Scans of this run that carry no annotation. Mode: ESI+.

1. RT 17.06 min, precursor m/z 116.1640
high (> 25 %):
74.098
mid (5–25 %):
72.082

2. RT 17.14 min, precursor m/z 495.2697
high (> 25 %):
413.255 413.270 413.278 437.252 437.261 437.267 437.273 437.279 495.267

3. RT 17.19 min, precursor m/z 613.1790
high (> 25 %):
613.158 613.165 613.172 613.183 613.190 613.207 613.326 613.340
mid (5–25 %):
612.977 613.120 613.148 613.256 613.459 613.498 613.522

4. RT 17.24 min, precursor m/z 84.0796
high (> 25 %):
84.076 84.081 84.085 84.090
mid (5–25 %):
84.042 84.054

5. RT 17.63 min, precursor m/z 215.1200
high (> 25 %):
59.062 59.067 156.946 156.950 156.954 215.121
mid (5–25 %):
127.112 131.082

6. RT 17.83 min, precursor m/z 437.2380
high (> 25 %):
437.233 437.239
mid (5–25 %):
181.020 377.126 377.187 379.206

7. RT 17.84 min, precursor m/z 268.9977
high (> 25 %):
104.996 186.990 186.996 268.996
mid (5–25 %):
104.989 186.986 187.025 251.967

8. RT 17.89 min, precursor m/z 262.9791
high (> 25 %):
262.981
mid (5–25 %):
104.988 104.991 104.994 104.998 132.137 164.924
low (≤ 5 %):
204.915 219.089

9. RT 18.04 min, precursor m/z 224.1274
high (> 25 %):
224.126
mid (5–25 %):
121.062 182.129 207.156 207.162 208.033
low (≤ 5 %):
58.067 58.075 59.063 123.050 137.054 139.124 140.047 145.127 148.104 149.020 149.989 150.029

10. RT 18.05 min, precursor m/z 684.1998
high (> 25 %):
684.195 684.210
mid (5–25 %):
267.005 355.075 429.092 516.895 523.944 559.918 561.869 569.187 577.914 590.841 591.267 621.760 621.897 621.971 622.747 623.893 653.818 662.219

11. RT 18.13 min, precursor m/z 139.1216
high (> 25 %):
139.119 139.124
mid (5–25 %):
97.080
low (≤ 5 %):
56.054 83.051 83.081 84.046 95.085 96.992 97.036 97.065 97.109 97.979 97.990 98.983 111.001 111.095

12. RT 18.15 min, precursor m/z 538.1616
high (> 25 %):
521.143 538.156 538.165
mid (5–25 %):
505.100 521.121
low (≤ 5 %):
147.072 207.042 283.040 408.943 522.331 536.482

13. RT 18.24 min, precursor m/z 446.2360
high (> 25 %):
446.238
mid (5–25 %):
342.027 429.241 430.094

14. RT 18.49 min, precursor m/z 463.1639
high (> 25 %):
430.081 446.109 446.118 446.139 463.165
mid (5–25 %):
342.031 430.096 446.103

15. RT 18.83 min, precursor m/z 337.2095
high (> 25 %):
59.065 337.207 337.212
mid (5–25 %):
84.080 295.173

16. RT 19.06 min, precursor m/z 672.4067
high (> 25 %):
672.398 672.413
mid (5–25 %):
424.856 610.754 610.813 628.801 655.405 662.710

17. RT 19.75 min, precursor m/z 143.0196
high (> 25 %):
82.995 84.082 84.086 101.004 101.105 101.111
mid (5–25 %):
56.972

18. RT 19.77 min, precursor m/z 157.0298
high (> 25 %):
97.993 98.970 98.978 157.027
mid (5–25 %):
97.990

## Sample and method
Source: Homo sapiens
Preparation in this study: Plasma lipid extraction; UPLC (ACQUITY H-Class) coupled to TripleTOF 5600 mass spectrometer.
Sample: material: plasma; clinical group: cervical intraepithelial neoplasia grade 2/3
Project: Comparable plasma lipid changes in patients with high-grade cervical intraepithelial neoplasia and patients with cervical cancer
